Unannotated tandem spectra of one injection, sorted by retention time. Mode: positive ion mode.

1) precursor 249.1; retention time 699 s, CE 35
**dominant [>50%]** 173.0
**major [20-50%]** 114.9
**minor [5-20%]** 101.1 117.1 231.0
**trace [<5%]** 132.9 174.2 175.0

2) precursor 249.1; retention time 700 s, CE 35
**dominant [>50%]** 173.0
**major [20-50%]** 115.0
**minor [5-20%]** 101.1 117.0 175.0 231.1
**trace [<5%]** 133.0 174.3 230.4

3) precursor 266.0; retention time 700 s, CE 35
**dominant [>50%]** 249.0

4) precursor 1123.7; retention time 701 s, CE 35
**dominant [>50%]** 1065.6 1066.6
**major [20-50%]** 1067.6 1105.7
**minor [5-20%]** 994.6 1106.6 1107.6
**trace [<5%]** 863.5 995.6 1037.7 1038.7 1095.7

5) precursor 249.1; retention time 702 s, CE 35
**dominant [>50%]** 173.0
**major [20-50%]** 115.0
**minor [5-20%]** 101.0 117.1 175.0 231.1
**trace [<5%]** 173.9

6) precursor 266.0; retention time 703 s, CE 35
**dominant [>50%]** 249.0

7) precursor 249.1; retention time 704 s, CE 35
**dominant [>50%]** 173.0
**major [20-50%]** 114.9
**minor [5-20%]** 117.0 174.1 175.0
**trace [<5%]** 101.1 116.0 231.1

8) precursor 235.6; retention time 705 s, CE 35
**dominant [>50%]** 86.0
**minor [5-20%]** 87.1
**trace [<5%]** 195.0 198.0 216.0 217.0 218.1

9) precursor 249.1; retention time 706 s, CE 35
**dominant [>50%]** 173.0
**major [20-50%]** 115.1
**minor [5-20%]** 101.0 116.9 175.1 230.8
**trace [<5%]** 174.0

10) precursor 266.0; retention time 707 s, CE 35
**dominant [>50%]** 249.0

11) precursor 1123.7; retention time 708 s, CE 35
**dominant [>50%]** 1065.7 1066.6
**major [20-50%]** 1105.7
**minor [5-20%]** 994.6 995.6 1067.7 1106.7
**trace [<5%]** 863.5 1037.6 1038.7 1095.4 1096.6 1107.8

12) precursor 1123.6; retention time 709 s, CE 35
**dominant [>50%]** 1065.6 1066.6
**major [20-50%]** 1105.6
**minor [5-20%]** 994.6 1067.7 1106.6 1107.7
**trace [<5%]** 863.3 898.6 995.7 1037.8 1038.6 1095.6 1096.7

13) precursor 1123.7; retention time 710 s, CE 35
**dominant [>50%]** 1065.6 1066.7
**major [20-50%]** 1067.7 1105.7
**minor [5-20%]** 994.6 995.6 1106.7 1107.6
**trace [<5%]** 863.4 1037.7 1038.7 1095.6 1096.7

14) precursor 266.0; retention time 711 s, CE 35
**dominant [>50%]** 249.1

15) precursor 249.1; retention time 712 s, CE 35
**dominant [>50%]** 173.0
**major [20-50%]** 114.9
**minor [5-20%]** 101.0 117.0 174.9 230.7
**trace [<5%]** 174.0 231.3

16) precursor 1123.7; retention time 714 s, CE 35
**dominant [>50%]** 1065.6 1066.6
**major [20-50%]** 1067.7 1105.7
**minor [5-20%]** 994.6 1106.7
**trace [<5%]** 863.4 995.6 1037.6 1038.7 1095.7 1107.7

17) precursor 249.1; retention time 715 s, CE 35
**dominant [>50%]** 173.0
**major [20-50%]** 115.0
**minor [5-20%]** 117.1 175.0
**trace [<5%]** 101.0 174.0 230.6 231.3

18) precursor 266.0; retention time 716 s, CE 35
**dominant [>50%]** 249.1

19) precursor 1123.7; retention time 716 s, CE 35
**dominant [>50%]** 1065.7 1066.6
**major [20-50%]** 1067.6 1105.7
**minor [5-20%]** 994.6 995.6 1106.7 1107.6
**trace [<5%]** 863.6 898.5 1037.6 1038.7 1095.6 1096.6

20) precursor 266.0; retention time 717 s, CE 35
**dominant [>50%]** 249.0

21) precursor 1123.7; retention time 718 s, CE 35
**dominant [>50%]** 1065.6 1066.7
**major [20-50%]** 1067.6 1105.6
**minor [5-20%]** 994.6 995.6 1106.6 1107.7
**trace [<5%]** 1037.6 1095.6 1096.6

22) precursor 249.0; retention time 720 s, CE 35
**dominant [>50%]** 173.0
**major [20-50%]** 115.1
**minor [5-20%]** 101.0 117.1 175.0 231.1
**trace [<5%]** 114.5 173.9 232.2

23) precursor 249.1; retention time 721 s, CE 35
**dominant [>50%]** 173.0
**major [20-50%]** 115.0
**minor [5-20%]** 100.9 117.0 174.2 175.1
**trace [<5%]** 231.1

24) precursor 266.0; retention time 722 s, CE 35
**dominant [>50%]** 249.1

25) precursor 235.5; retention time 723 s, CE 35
**dominant [>50%]** 86.0
**minor [5-20%]** 87.0
**trace [<5%]** 195.0 216.1 217.0 218.0 226.2

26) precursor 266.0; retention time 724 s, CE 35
**dominant [>50%]** 249.0
**trace [<5%]** 183.7

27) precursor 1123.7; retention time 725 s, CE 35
**dominant [>50%]** 1065.6 1066.6
**major [20-50%]** 1105.6
**minor [5-20%]** 994.6 1067.6 1106.7
**trace [<5%]** 898.6 995.6 1037.7 1038.6 1095.6 1107.8

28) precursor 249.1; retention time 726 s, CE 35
**dominant [>50%]** 173.0
**major [20-50%]** 115.1
**minor [5-20%]** 101.0 117.1 172.4 175.1 231.0
**trace [<5%]** 174.0

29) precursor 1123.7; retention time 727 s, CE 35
**dominant [>50%]** 1065.7 1066.6
**major [20-50%]** 1105.7
**minor [5-20%]** 994.6 1067.7 1106.7 1107.7
**trace [<5%]** 863.4 898.5 995.6 1037.6 1061.7 1095.7 1096.7

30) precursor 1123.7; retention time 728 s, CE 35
**dominant [>50%]** 1065.6 1066.6
**major [20-50%]** 1105.7
**minor [5-20%]** 994.7 1067.7 1106.6 1107.7
**trace [<5%]** 863.5 995.7 1037.6 1038.7 1061.8 1095.7 1096.7

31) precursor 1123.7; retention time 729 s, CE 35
**dominant [>50%]** 1065.6 1066.6
**major [20-50%]** 1105.7
**minor [5-20%]** 994.6 1067.6 1106.6
**trace [<5%]** 863.3 995.6 1037.7 1095.5 1096.6 1107.7

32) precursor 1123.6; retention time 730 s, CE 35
**dominant [>50%]** 1065.6 1066.7
**major [20-50%]** 1105.6
**minor [5-20%]** 994.7 1067.8 1106.6 1107.7
**trace [<5%]** 995.7 1037.6 1038.7 1095.7 1096.7

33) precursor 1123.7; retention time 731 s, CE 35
**dominant [>50%]** 1065.6 1066.6
**major [20-50%]** 1105.7
**minor [5-20%]** 994.6 1067.7 1106.7
**trace [<5%]** 995.6 1037.7 1038.7 1095.6 1096.6 1107.8

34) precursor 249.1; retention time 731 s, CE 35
**dominant [>50%]** 173.0
**major [20-50%]** 115.0
**minor [5-20%]** 101.1 117.0 174.1 175.1
**trace [<5%]** 116.2 231.2

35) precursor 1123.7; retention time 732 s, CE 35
**dominant [>50%]** 1065.6 1066.6
**major [20-50%]** 1105.6
**minor [5-20%]** 994.6 1067.6 1106.7 1107.7
**trace [<5%]** 995.6 1037.8 1038.7 1095.6 1096.7

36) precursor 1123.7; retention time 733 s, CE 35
**dominant [>50%]** 1065.6 1066.7
**major [20-50%]** 1105.7
**minor [5-20%]** 994.5 1067.7 1106.7 1107.7
**trace [<5%]** 863.5 995.6 1037.6 1038.7 1095.7

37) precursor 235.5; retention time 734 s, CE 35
**dominant [>50%]** 86.0
**minor [5-20%]** 87.0
**trace [<5%]** 88.1 195.1 216.1 217.1

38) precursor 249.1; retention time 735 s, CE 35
**dominant [>50%]** 173.0
**major [20-50%]** 114.9
**minor [5-20%]** 101.1 117.0 231.1
**trace [<5%]** 174.2 175.1 230.1

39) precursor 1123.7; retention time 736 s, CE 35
**dominant [>50%]** 1065.6 1066.7
**major [20-50%]** 1105.6
**minor [5-20%]** 994.6 995.6 1067.7 1106.6
**trace [<5%]** 863.5 1037.7 1038.6 1095.7 1096.7 1107.8

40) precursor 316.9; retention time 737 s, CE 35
**dominant [>50%]** 170.1
**minor [5-20%]** 245.0
**trace [<5%]** 299.1

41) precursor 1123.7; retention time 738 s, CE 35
**dominant [>50%]** 1065.6 1066.7
**major [20-50%]** 1105.7
**minor [5-20%]** 994.6 1067.8 1106.7
**trace [<5%]** 863.4 995.6 1037.7 1038.7 1095.6 1107.8

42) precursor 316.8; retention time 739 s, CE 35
**dominant [>50%]** 170.0
**minor [5-20%]** 245.1
**trace [<5%]** 299.1

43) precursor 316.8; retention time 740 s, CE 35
**dominant [>50%]** 170.0
**minor [5-20%]** 245.1
**trace [<5%]** 299.0

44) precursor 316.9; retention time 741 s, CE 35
**dominant [>50%]** 170.0
**minor [5-20%]** 245.1 299.0

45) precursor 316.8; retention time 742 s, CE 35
**dominant [>50%]** 170.0
**minor [5-20%]** 245.1 299.0

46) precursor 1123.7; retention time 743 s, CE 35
**dominant [>50%]** 1065.6 1066.6
**major [20-50%]** 1105.6
**minor [5-20%]** 994.7 1067.6 1106.7 1107.7
**trace [<5%]** 863.4 995.6 1037.6 1038.7 1095.6 1096.7

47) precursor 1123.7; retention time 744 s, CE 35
**dominant [>50%]** 1065.6 1066.6
**major [20-50%]** 1105.6
**minor [5-20%]** 994.6 1067.7 1106.7 1107.7
**trace [<5%]** 863.5 995.6 1037.6 1038.6 1095.6 1096.6

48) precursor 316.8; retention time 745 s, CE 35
**dominant [>50%]** 170.0
**minor [5-20%]** 245.1
**trace [<5%]** 299.1

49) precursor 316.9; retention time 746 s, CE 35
**dominant [>50%]** 170.0
**minor [5-20%]** 245.0
**trace [<5%]** 298.9

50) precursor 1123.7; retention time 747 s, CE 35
**dominant [>50%]** 1065.6 1066.6
**major [20-50%]** 1105.7
**minor [5-20%]** 994.5 1067.6 1106.7 1107.7
**trace [<5%]** 863.6 995.6 1037.7 1095.6 1096.8

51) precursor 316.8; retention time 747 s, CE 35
**dominant [>50%]** 170.0
**minor [5-20%]** 245.1
**trace [<5%]** 299.0

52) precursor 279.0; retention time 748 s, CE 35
**dominant [>50%]** 132.0 148.0
**minor [5-20%]** 86.1
**trace [<5%]** 130.0

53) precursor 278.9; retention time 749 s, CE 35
**dominant [>50%]** 132.1 148.0
**minor [5-20%]** 86.1
**trace [<5%]** 130.0

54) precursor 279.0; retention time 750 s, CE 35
**dominant [>50%]** 132.1 148.0
**minor [5-20%]** 86.0
**trace [<5%]** 130.0

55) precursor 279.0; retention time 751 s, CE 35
**dominant [>50%]** 132.1 148.0
**minor [5-20%]** 86.0
**trace [<5%]** 130.0

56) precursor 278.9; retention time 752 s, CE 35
**dominant [>50%]** 132.1 148.0
**trace [<5%]** 86.1 130.1

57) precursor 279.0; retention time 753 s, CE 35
**dominant [>50%]** 132.1 148.0
**minor [5-20%]** 86.1
**trace [<5%]** 130.1

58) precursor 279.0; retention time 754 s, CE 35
**dominant [>50%]** 132.1 148.0
**minor [5-20%]** 86.0
**trace [<5%]** 130.0

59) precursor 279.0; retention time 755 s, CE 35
**dominant [>50%]** 132.0 148.0
**minor [5-20%]** 86.1
**trace [<5%]** 130.0

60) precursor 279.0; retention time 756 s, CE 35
**dominant [>50%]** 132.1 148.0
**minor [5-20%]** 86.0
**trace [<5%]** 130.0

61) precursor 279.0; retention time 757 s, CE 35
**dominant [>50%]** 132.1 148.0
**minor [5-20%]** 86.1
**trace [<5%]** 130.0

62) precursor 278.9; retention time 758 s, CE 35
**dominant [>50%]** 132.1 148.0
**minor [5-20%]** 86.1
**trace [<5%]** 130.1

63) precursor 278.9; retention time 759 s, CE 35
**dominant [>50%]** 132.1 148.0
**minor [5-20%]** 86.1
**trace [<5%]** 130.1

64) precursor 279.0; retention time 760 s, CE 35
**dominant [>50%]** 132.1 148.0
**minor [5-20%]** 86.0
**trace [<5%]** 130.0

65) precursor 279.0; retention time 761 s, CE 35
**dominant [>50%]** 132.1 148.0
**minor [5-20%]** 86.0
**trace [<5%]** 88.0 130.1

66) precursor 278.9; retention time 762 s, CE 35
**dominant [>50%]** 132.2 148.0
**minor [5-20%]** 86.0
**trace [<5%]** 88.1 130.0

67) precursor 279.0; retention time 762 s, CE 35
**dominant [>50%]** 132.0 148.0
**minor [5-20%]** 86.1
**trace [<5%]** 130.0

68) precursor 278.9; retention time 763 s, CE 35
**dominant [>50%]** 132.1 148.0
**trace [<5%]** 86.0 130.0

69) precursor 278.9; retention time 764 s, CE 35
**dominant [>50%]** 132.0 148.0
**minor [5-20%]** 86.1
**trace [<5%]** 130.1

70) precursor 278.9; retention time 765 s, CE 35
**dominant [>50%]** 132.1 148.0
**minor [5-20%]** 86.0
**trace [<5%]** 129.9

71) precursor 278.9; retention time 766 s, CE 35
**dominant [>50%]** 132.1 148.0
**minor [5-20%]** 86.1
**trace [<5%]** 130.1

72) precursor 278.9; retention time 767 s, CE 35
**dominant [>50%]** 132.1 148.0
**minor [5-20%]** 86.1
**trace [<5%]** 130.0

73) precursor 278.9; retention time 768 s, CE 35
**dominant [>50%]** 132.1 148.0
**minor [5-20%]** 86.1
**trace [<5%]** 130.0

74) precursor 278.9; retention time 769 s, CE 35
**dominant [>50%]** 132.1 148.0
**minor [5-20%]** 86.1
**trace [<5%]** 130.0

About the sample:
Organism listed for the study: Lotus japonicus
Acquired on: LTQ-FT (Thermo Fisher Scientific)
Run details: tissue: flower; ecotype: MG-20; organism: Lotus japonicus
Study: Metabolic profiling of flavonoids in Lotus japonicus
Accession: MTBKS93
